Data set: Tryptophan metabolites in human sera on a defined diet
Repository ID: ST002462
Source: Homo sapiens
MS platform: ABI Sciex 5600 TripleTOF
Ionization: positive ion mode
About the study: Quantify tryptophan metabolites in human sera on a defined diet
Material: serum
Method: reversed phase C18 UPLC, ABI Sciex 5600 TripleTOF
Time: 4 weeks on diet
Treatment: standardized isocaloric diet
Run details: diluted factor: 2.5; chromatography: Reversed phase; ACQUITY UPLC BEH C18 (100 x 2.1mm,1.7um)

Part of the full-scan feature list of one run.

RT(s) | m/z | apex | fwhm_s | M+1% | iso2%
83 | 371.146 | 1.8e2 | 32 | 28 | -
83 | 200.096 | 1.1e2 | 32 | - | -
83 | 111.018 | 9.2e1 | 11 | - | -
83 | 146.096 | 8.1e1 | 16 | - | -
83 | 381.324 | 8.0e1 | 16 | - | -
83 | 239.261 | 7.1e1 | 16 | - | -
83 | 179.125 | 6.7e1 | 14 | - | -
83 | 210.137 | 3.7e1 | 14 | - | -
85 | 291.104 | 9.5e2 | 16 | 25 | -
85 | 269.120 | 4.3e2 | 14 | 28 | -
85 | 307.082 | 3.1e2 | 12 | - | -
85 | 341.136 | 1.7e2 | 28 | - | -
85 | 219.199 | 1.4e2 | 30 | - | -
85 | 131.065 | 1.3e2 | 9 | - | -
85 | 120.093 | 1.1e2 | 9 | - | -
85 | 183.132 | 8.3e1 | 16 | - | -
85 | 131.703 | 7.5e1 | 11 | - | -
85 | 85.837 | 7.3e1 | 14 | - | -
85 | 214.166 | 6.2e1 | 23 | - | -
85 | 241.185 | 5.3e1 | 21 | - | -
88 | 256.997 | 2.6e2 | 14 | - | -
88 | 374.113 | 2.3e2 | 9 | - | -
88 | 176.084 | 1.6e2 | 14 | - | -
88 | 159.043 | 9.3e1 | 14 | - | -
88 | 184.121 | 8.6e1 | 16 | - | -
88 | 203.114 | 6.8e1 | 28 | - | -
88 | 147.126 | 6.5e1 | 16 | - | -
88 | 155.121 | 4.5e1 | 28 | - | -
88 | 157.079 | 4.4e1 | 21 | - | -
88 | 197.151 | 4.3e1 | 7 | - | -
94 | 84.051 | 5.3e2 | 11 | - | -
94 | 152.072 | 2.4e2 | 16 | - | -
94 | 55.013 | 1.7e2 | 18 | - | -
94 | 181.071 | 7.5e1 | 18 | - | -
94 | 182.082 | 3.8e1 | 14 | - | -
97 | 269.119 | 5.0e2 | 11 | - | -
97 | 291.104 | 4.8e2 | 14 | - | -
97 | 352.354 | 3.8e2 | 23 | - | -
97 | 295.194 | 3.7e2 | 9 | - | -
97 | 181.046 | 3.5e2 | 7 | - | -
97 | 138.064 | 2.8e2 | 11 | - | -
97 | 465.504 | 2.4e2 | 21 | - | -
97 | 215.040 | 2.4e2 | 9 | - | -
97 | 139.016 | 2.0e2 | 11 | - | -
97 | 127.159 | 1.8e2 | 11 | - | -
97 | 211.168 | 1.6e2 | 16 | - | -
97 | 383.338 | 1.6e2 | 11 | - | -
97 | 185.112 | 1.5e2 | 39 | - | -
97 | 155.195 | 1.4e2 | 16 | - | -
97 | 218.132 | 1.3e2 | 25 | - | -
97 | 172.151 | 1.3e2 | 11 | - | -
97 | 248.175 | 1.2e2 | 16 | - | -
97 | 169.210 | 1.2e2 | 11 | - | -
97 | 202.129 | 1.2e2 | 14 | - | -
97 | 369.400 | 1.2e2 | 16 | - | -
97 | 135.057 | 1.1e2 | 9 | - | -
97 | 115.096 | 1.1e2 | 14 | - | -
97 | 278.184 | 1.1e2 | 14 | - | -
97 | 101.069 | 1.1e2 | 16 | - | -
97 | 221.177 | 1.1e2 | 14 | - | -
97 | 141.177 | 1.0e2 | 30 | - | -
97 | 129.030 | 1.0e2 | 23 | - | -
97 | 159.058 | 9.7e1 | 30 | - | -
97 | 102.064 | 9.4e1 | 11 | - | -
97 | 181.145 | 8.8e1 | 9 | - | -
97 | 142.136 | 8.8e1 | 9 | - | -
97 | 141.082 | 8.8e1 | 25 | - | -
97 | 111.017 | 8.6e1 | 14 | - | -
97 | 203.076 | 8.6e1 | 11 | - | -
97 | 98.068 | 8.5e1 | 44 | - | -
97 | 101.031 | 7.6e1 | 41 | - | -
97 | 109.913 | 6.3e1 | 25 | - | -
97 | 199.191 | 6.2e1 | 16 | - | -
97 | 123.128 | 5.8e1 | 23 | - | -
97 | 134.075 | 5.7e1 | 14 | - | -
97 | 98.105 | 5.5e1 | 11 | - | -
97 | 167.124 | 4.9e1 | 11 | - | -
97 | 128.118 | 4.7e1 | 18 | - | -
97 | 166.916 | 4.2e1 | 16 | - | -
97 | 117.081 | 4.2e1 | 9 | - | -
97 | 73.070 | 4.0e1 | 48 | - | -
97 | 76.045 | 3.8e1 | 18 | - | -
97 | 163.056 | 3.5e1 | 16 | - | -
97 | 125.927 | 2.5e1 | 11 | - | -
99 | 235.196 | 1.8e2 | 30 | - | -
99 | 114.066 | 1.0e2 | 32 | - | -
99 | 143.094 | 8.9e1 | 11 | - | -
99 | 166.105 | 6.6e1 | 16 | - | -
99 | 141.068 | 6.2e1 | 11 | - | -
99 | 121.077 | 6.1e1 | 14 | - | -
99 | 119.097 | 6.0e1 | 14 | - | -
99 | 179.125 | 5.9e1 | 11 | - | -
99 | 141.107 | 5.8e1 | 23 | - | -
99 | 196.117 | 5.6e1 | 14 | - | -
99 | 158.169 | 5.5e1 | 37 | - | -
99 | 88.082 | 5.2e1 | 30 | - | -
99 | 126.104 | 4.4e1 | 18 | - | -
99 | 99.089 | 4.4e1 | 23 | - | -
99 | 159.062 | 4.2e1 | 14 | - | -
99 | 107.094 | 4.1e1 | 32 | - | -
99 | 160.148 | 3.7e1 | 23 | - | -
99 | 88.119 | 3.2e1 | 23 | - | -
99 | 175.129 | 2.9e1 | 21 | - | -
99 | 165.117 | 2.7e1 | 18 | - | -
101 | 99.125 | 8.4e1 | 9 | - | -
101 | 171.081 | 7.4e1 | 11 | - | -
101 | 123.092 | 5.5e1 | 9 | - | -
101 | 111.127 | 4.6e1 | 18 | - | -
104 | 55.011 | 2.2e2 | 14 | - | -
104 | 169.114 | 2.2e2 | 23 | - | -
104 | 316.173 | 1.5e2 | 18 | - | -
104 | 87.051 | 1.5e2 | 23 | - | -
104 | 90.062 | 1.3e2 | 23 | - | -
104 | 154.065 | 1.3e2 | 18 | - | -
104 | 74.065 | 9.7e1 | 44 | - | -
104 | 125.109 | 9.3e1 | 14 | - | -
104 | 103.048 | 4.7e1 | 30 | - | -
104 | 138.104 | 4.2e1 | 18 | - | -
104 | 69.038 | 3.8e1 | 30 | - | -
104 | 65.998 | 2.4e1 | 18 | - | -
106 | 217.130 | 5.8e2 | 12 | - | -
106 | 130.978 | 4.9e2 | 9 | - | -
106 | 133.941 | 4.0e2 | 16 | - | -
106 | 80.055 | 3.6e2 | 18 | - | -
106 | 184.115 | 3.4e2 | 14 | - | -
106 | 297.291 | 3.2e2 | 21 | - | -
106 | 358.245 | 2.7e2 | 16 | - | -
106 | 136.051 | 2.4e2 | 14 | - | -
106 | 270.312 | 2.4e2 | 16 | - | -
106 | 193.143 | 1.9e2 | 21 | - | -
106 | 155.198 | 1.8e2 | 25 | - | -
106 | 158.132 | 1.6e2 | 44 | - | -
106 | 223.088 | 1.5e2 | 16 | - | -
106 | 219.126 | 1.5e2 | 30 | - | -
106 | 109.111 | 1.5e2 | 28 | - | -
106 | 124.050 | 1.4e2 | 18 | - | -
106 | 114.101 | 1.3e2 | 53 | - | -
106 | 100.123 | 1.2e2 | 14 | - | -
106 | 97.108 | 1.2e2 | 12 | - | -
106 | 369.363 | 1.2e2 | 37 | - | -
106 | 176.151 | 1.1e2 | 16 | - | -
106 | 133.041 | 1.1e2 | 32 | - | -
106 | 109.075 | 8.7e1 | 16 | - | -
113 | 109.085 | 1.1e2 | 14 | - | -
115 | 129.081 | 6.0e2 | 44 | - | -
115 | 133.942 | 5.4e2 | 21 | - | -
115 | 140.107 | 4.8e2 | 25 | - | -
115 | 123.066 | 4.7e2 | 14 | - | -
115 | 98.992 | 4.3e2 | 25 | - | -
115 | 149.107 | 4.3e2 | 23 | - | -
115 | 149.038 | 4.1e2 | 46 | - | -
115 | 155.097 | 4.0e2 | 11 | - | -
115 | 313.182 | 4.0e2 | 7 | - | -
115 | 219.199 | 3.9e2 | 39 | - | -
115 | 128.083 | 3.8e2 | 11 | - | -
115 | 127.051 | 3.8e2 | 46 | - | -
115 | 371.147 | 3.6e2 | 7 | - | -
115 | 131.942 | 3.2e2 | 25 | - | -
115 | 126.068 | 3.0e2 | 11 | - | -
115 | 110.069 | 3.0e2 | 16 | - | -
115 | 384.349 | 3.0e2 | 21 | - | -
115 | 59.053 | 2.9e2 | 34 | - | -
115 | 465.508 | 2.9e2 | 18 | - | -
115 | 351.348 | 2.9e2 | 18 | - | -
115 | 205.109 | 2.8e2 | 46 | - | -
115 | 132.078 | 2.6e2 | 11 | - | -
115 | 367.341 | 2.2e2 | 9 | - | -
115 | 131.130 | 2.2e2 | 14 | - | -
115 | 85.035 | 2.1e2 | 11 | - | -
115 | 139.054 | 2.1e2 | 9 | - | -
115 | 175.058 | 2.0e2 | 18 | - | -
115 | 153.142 | 1.9e2 | 14 | - | -
115 | 135.939 | 1.9e2 | 25 | - | -
115 | 107.915 | 1.9e2 | 16 | - | -
115 | 143.048 | 1.8e2 | 25 | - | -
115 | 168.082 | 1.8e2 | 14 | - | -
115 | 158.097 | 1.8e2 | 18 | - | -
115 | 145.063 | 1.7e2 | 78 | - | -
115 | 239.268 | 1.6e2 | 16 | - | -
115 | 111.054 | 1.6e2 | 37 | - | -
115 | 171.167 | 1.5e2 | 21 | - | -
115 | 268.136 | 1.5e2 | 18 | - | -
115 | 75.048 | 1.4e2 | 11 | - | -
115 | 221.178 | 1.4e2 | 14 | - | -
115 | 105.078 | 1.3e2 | 14 | - | -
115 | 155.121 | 1.3e2 | 11 | - | -
115 | 116.117 | 1.2e2 | 21 | - | -
115 | 113.070 | 1.2e2 | 11 | - | -
115 | 206.109 | 1.1e2 | 25 | - | -
115 | 168.121 | 1.1e2 | 18 | - | -
115 | 137.936 | 1.1e2 | 18 | - | -
115 | 104.079 | 1.0e2 | 14 | - | -
115 | 90.911 | 9.8e1 | 14 | - | -
115 | 242.285 | 9.0e1 | 9 | - | -
115 | 142.101 | 8.7e1 | 39 | - | -
115 | 139.098 | 6.1e1 | 14 | - | -
115 | 124.088 | 5.7e1 | 44 | - | -
115 | 89.068 | 4.8e1 | 18 | - | -
115 | 77.043 | 4.5e1 | 14 | - | -
117 | 148.947 | 5.4e2 | 14 | - | -
